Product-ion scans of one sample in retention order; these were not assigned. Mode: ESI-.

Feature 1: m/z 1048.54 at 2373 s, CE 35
1002.19 / 1.00; 668.20 / 0.02

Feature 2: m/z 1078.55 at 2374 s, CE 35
1032.20 / 1.00; 1030.21 / 0.02

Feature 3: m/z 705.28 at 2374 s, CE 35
673.11 / 1.00; 674.14 / 0.37; 641.11 / 0.06; 629.22 / 0.05; 597.29 / 0.03; 661.14 / 0.03; 630.18 / 0.03

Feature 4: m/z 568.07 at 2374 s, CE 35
347.86 / 1.00; 303.95 / 0.23; 207.10 / 0.11; 498.92 / 0.07; 500.53 / 0.07; 520.93 / 0.04; 521.84 / 0.04; 524.82 / 0.04; 218.98 / 0.03; 432.89 / 0.03

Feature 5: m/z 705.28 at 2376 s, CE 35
673.08 / 1.00; 674.22 / 0.34; 597.27 / 0.07; 629.12 / 0.06; 641.19 / 0.04; 630.21 / 0.03; 661.01 / 0.03; 642.12 / 0.02; 599.28 / 0.02; 504.28 / 0.02

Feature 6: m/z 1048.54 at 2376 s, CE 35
1002.35 / 1.00; 710.05 / 0.08; 668.13 / 0.06

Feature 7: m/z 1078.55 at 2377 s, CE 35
1032.23 / 1.00

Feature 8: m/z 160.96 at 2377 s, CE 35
160.96 / 1.00; 124.91 / 0.43; 80.85 / 0.04; 116.10 / 0.04; 130.97 / 0.03; 88.97 / 0.03; 101.08 / 0.02; 143.23 / 0.02; 115.14 / 0.02; 116.93 / 0.02

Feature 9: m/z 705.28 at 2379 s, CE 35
673.12 / 1.00; 674.13 / 0.41; 641.07 / 0.06; 629.26 / 0.06; 597.18 / 0.04; 598.02 / 0.03; 599.29 / 0.02

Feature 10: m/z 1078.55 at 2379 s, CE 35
1032.28 / 1.00

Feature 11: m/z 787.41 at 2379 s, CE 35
625.35 / 1.00; 626.41 / 0.37; 589.13 / 0.32; 769.39 / 0.14; 590.34 / 0.13; 463.14 / 0.08; 741.14 / 0.08; 751.24 / 0.07; 607.43 / 0.07; 770.41 / 0.06

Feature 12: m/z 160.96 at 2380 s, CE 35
160.85 / 1.00; 124.98 / 0.51; 130.90 / 0.16; 116.08 / 0.03; 92.81 / 0.03; 99.11 / 0.02; 87.15 / 0.02; 85.16 / 0.02; 143.03 / 0.01; 132.91 / 0.01

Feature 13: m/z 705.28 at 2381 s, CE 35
673.09 / 1.00; 674.17 / 0.39; 597.26 / 0.05; 629.17 / 0.05; 641.19 / 0.04; 599.44 / 0.04; 613.05 / 0.03; 661.02 / 0.03; 630.29 / 0.02; 548.61 / 0.02

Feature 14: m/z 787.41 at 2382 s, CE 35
625.29 / 1.00; 589.29 / 0.36; 769.34 / 0.28; 626.27 / 0.25; 590.36 / 0.19; 463.16 / 0.09; 741.98 / 0.08; 718.97 / 0.07; 445.22 / 0.06; 740.97 / 0.06

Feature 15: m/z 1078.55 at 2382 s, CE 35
1032.31 / 1.00; 1031.33 / 0.04; 1030.26 / 0.03

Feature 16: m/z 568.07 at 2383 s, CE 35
347.90 / 1.00; 207.00 / 0.32; 304.21 / 0.20; 522.78 / 0.09; 218.97 / 0.08; 500.74 / 0.06; 520.78 / 0.06; 521.78 / 0.05; 348.85 / 0.05; 510.11 / 0.03

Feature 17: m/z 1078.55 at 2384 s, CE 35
1032.44 / 1.00; 1031.82 / 0.24; 1030.19 / 0.02

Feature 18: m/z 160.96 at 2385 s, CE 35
160.99 / 1.00; 124.95 / 0.48; 130.88 / 0.10; 125.88 / 0.10; 116.87 / 0.09; 115.90 / 0.06; 89.09 / 0.05; 132.86 / 0.02; 143.14 / 0.02; 126.97 / 0.02

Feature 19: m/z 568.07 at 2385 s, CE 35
347.82 / 1.00; 207.06 / 0.27; 304.01 / 0.19; 218.88 / 0.07; 521.85 / 0.07; 498.58 / 0.04; 509.36 / 0.03; 521.24 / 0.03; 348.76 / 0.03; 510.70 / 0.03

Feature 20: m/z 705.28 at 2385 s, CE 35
673.11 / 1.00; 674.20 / 0.43; 629.20 / 0.08; 462.88 / 0.05; 686.93 / 0.04; 597.30 / 0.04; 599.36 / 0.04; 460.88 / 0.04; 685.81 / 0.03; 630.14 / 0.03

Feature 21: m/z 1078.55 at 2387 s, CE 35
1032.26 / 1.00; 1030.43 / 0.03

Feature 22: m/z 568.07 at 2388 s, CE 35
347.83 / 1.00; 207.03 / 0.17; 304.14 / 0.13; 500.64 / 0.08; 533.14 / 0.06; 498.69 / 0.04; 548.84 / 0.03; 219.00 / 0.03; 521.70 / 0.02; 415.86 / 0.02

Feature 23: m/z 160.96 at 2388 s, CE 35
160.93 / 1.00; 124.96 / 0.94; 117.02 / 0.11; 131.01 / 0.10; 92.85 / 0.09; 130.04 / 0.08; 142.89 / 0.07; 115.87 / 0.06; 126.16 / 0.04; 117.92 / 0.03

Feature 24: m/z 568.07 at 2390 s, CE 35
347.93 / 1.00; 206.88 / 0.23; 303.88 / 0.19; 347.32 / 0.12; 432.65 / 0.06; 500.48 / 0.05; 533.91 / 0.05; 348.78 / 0.04; 416.69 / 0.04; 498.89 / 0.03

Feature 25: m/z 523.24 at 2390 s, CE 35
477.11 / 1.00; 464.77 / 0.21; 466.87 / 0.18; 478.07 / 0.04; 454.79 / 0.02; 465.77 / 0.02

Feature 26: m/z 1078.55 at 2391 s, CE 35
1032.22 / 1.00; 1030.48 / 0.02; 917.24 / 0.02

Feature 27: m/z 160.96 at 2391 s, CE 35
160.84 / 1.00; 124.83 / 0.31; 130.98 / 0.11; 116.40 / 0.05; 112.92 / 0.03; 143.06 / 0.03; 125.69 / 0.02; 132.08 / 0.02; 133.01 / 0.02; 88.87 / 0.02

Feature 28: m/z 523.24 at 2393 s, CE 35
477.07 / 1.00; 464.83 / 0.17; 466.85 / 0.11; 478.11 / 0.06; 466.17 / 0.05; 454.75 / 0.03; 455.79 / 0.02

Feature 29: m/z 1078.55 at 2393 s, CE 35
1032.18 / 1.00; 1030.36 / 0.02

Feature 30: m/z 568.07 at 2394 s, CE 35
347.78 / 1.00; 304.13 / 0.26; 206.99 / 0.20; 521.87 / 0.09; 522.86 / 0.06; 501.02 / 0.04; 218.97 / 0.04; 322.88 / 0.03; 508.69 / 0.03; 533.10 / 0.02

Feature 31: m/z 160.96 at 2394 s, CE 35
160.84 / 1.00; 124.98 / 0.60; 127.02 / 0.08; 117.16 / 0.05; 83.02 / 0.04; 71.09 / 0.03

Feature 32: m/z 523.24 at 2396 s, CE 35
477.05 / 1.00; 466.90 / 0.23; 464.75 / 0.19; 478.15 / 0.06; 465.81 / 0.02

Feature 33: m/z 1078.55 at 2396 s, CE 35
1032.34 / 1.00; 1030.26 / 0.03; 1031.11 / 0.02

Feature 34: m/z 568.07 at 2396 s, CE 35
347.85 / 1.00; 207.05 / 0.20; 303.97 / 0.16; 521.53 / 0.08; 500.95 / 0.07; 522.84 / 0.06; 218.78 / 0.05; 443.43 / 0.03; 478.11 / 0.03; 348.87 / 0.03

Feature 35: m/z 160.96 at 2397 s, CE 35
160.94 / 1.00; 124.88 / 0.63; 131.03 / 0.06; 88.91 / 0.05; 115.96 / 0.05; 126.06 / 0.04; 143.20 / 0.04; 84.79 / 0.04; 112.77 / 0.03

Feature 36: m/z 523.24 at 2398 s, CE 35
477.11 / 1.00; 466.85 / 0.41; 464.78 / 0.32; 478.48 / 0.05; 455.81 / 0.04; 454.80 / 0.04; 465.79 / 0.04; 480.00 / 0.03; 476.09 / 0.02

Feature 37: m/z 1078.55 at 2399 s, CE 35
1032.23 / 1.00

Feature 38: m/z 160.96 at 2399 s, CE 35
160.89 / 1.00; 124.94 / 0.62; 115.07 / 0.04; 133.01 / 0.03; 72.92 / 0.03; 89.07 / 0.03; 104.65 / 0.02; 97.11 / 0.02; 58.70 / 0.02; 127.03 / 0.02

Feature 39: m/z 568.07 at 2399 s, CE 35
347.80 / 1.00; 206.95 / 0.14; 523.05 / 0.13; 304.06 / 0.10; 500.93 / 0.07; 521.78 / 0.06; 348.64 / 0.05; 520.60 / 0.04; 508.79 / 0.03; 484.03 / 0.03

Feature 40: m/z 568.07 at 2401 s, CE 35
347.88 / 1.00; 206.95 / 0.16; 304.18 / 0.15; 523.02 / 0.08; 501.02 / 0.03; 520.85 / 0.03; 521.84 / 0.03

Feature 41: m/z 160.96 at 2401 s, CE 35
160.89 / 1.00; 124.86 / 0.51; 130.95 / 0.13; 143.08 / 0.12; 82.93 / 0.05; 103.94 / 0.04; 98.98 / 0.04; 71.00 / 0.04; 116.33 / 0.03; 88.05 / 0.03

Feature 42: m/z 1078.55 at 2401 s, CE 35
1032.28 / 1.00; 1031.62 / 0.05; 917.57 / 0.04; 1030.33 / 0.02; 1000.13 / 0.02

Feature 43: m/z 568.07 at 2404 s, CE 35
347.92 / 1.00; 304.05 / 0.16; 207.06 / 0.16; 523.21 / 0.14; 521.65 / 0.12; 500.91 / 0.05; 498.70 / 0.05; 348.92 / 0.05; 218.92 / 0.04; 524.19 / 0.04

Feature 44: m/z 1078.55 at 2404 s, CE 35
1032.19 / 1.00; 917.45 / 0.02

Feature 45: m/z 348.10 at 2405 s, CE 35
206.93 / 1.00; 304.02 / 0.92; 290.85 / 0.26; 305.02 / 0.20; 208.06 / 0.12; 291.83 / 0.03; 292.91 / 0.02

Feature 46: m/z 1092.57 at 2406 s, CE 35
1046.22 / 1.00

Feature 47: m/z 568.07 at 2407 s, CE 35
347.87 / 1.00; 523.11 / 0.22; 304.17 / 0.18; 207.13 / 0.17; 524.33 / 0.06; 520.91 / 0.04; 521.86 / 0.03; 500.47 / 0.03; 322.91 / 0.02; 508.47 / 0.02

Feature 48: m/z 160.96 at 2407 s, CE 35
161.01 / 1.00; 124.84 / 0.58; 100.98 / 0.07; 128.81 / 0.03; 115.69 / 0.03; 85.09 / 0.02; 88.99 / 0.02; 58.88 / 0.02

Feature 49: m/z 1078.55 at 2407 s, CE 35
1032.30 / 1.00; 1030.63 / 0.02

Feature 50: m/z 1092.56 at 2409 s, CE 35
1046.25 / 1.00

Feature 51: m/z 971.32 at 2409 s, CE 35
725.10 / 1.00; 707.01 / 0.96; 726.14 / 0.32; 708.11 / 0.23; 924.25 / 0.06; 923.10 / 0.04

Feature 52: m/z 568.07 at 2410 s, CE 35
347.80 / 1.00; 207.00 / 0.19; 523.07 / 0.16; 304.14 / 0.13; 510.79 / 0.07; 524.14 / 0.06; 521.75 / 0.06; 218.79 / 0.06; 348.97 / 0.03; 501.10 / 0.03

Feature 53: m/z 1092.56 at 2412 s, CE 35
1046.28 / 1.00

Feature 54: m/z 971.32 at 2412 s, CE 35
725.08 / 1.00; 707.10 / 0.91; 726.10 / 0.35; 708.10 / 0.27; 923.58 / 0.05; 575.11 / 0.02

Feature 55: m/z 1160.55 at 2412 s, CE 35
1114.22 / 1.00

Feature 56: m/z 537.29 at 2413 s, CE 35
329.24 / 1.00; 490.94 / 0.43; 490.22 / 0.26; 287.17 / 0.07; 494.74 / 0.04; 491.91 / 0.04; 519.05 / 0.04; 330.12 / 0.03; 519.79 / 0.02; 468.06 / 0.02

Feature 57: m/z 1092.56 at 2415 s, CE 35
1046.22 / 1.00

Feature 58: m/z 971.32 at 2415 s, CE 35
725.09 / 1.00; 707.03 / 0.91; 726.08 / 0.30; 708.12 / 0.23; 575.19 / 0.02

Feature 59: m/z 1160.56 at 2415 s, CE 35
1114.07 / 1.00; 1046.28 / 0.02; 1068.38 / 0.02

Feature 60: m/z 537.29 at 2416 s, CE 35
329.27 / 1.00; 490.75 / 0.54; 287.15 / 0.06; 494.57 / 0.05; 519.35 / 0.04; 330.20 / 0.03; 468.04 / 0.02; 468.97 / 0.02

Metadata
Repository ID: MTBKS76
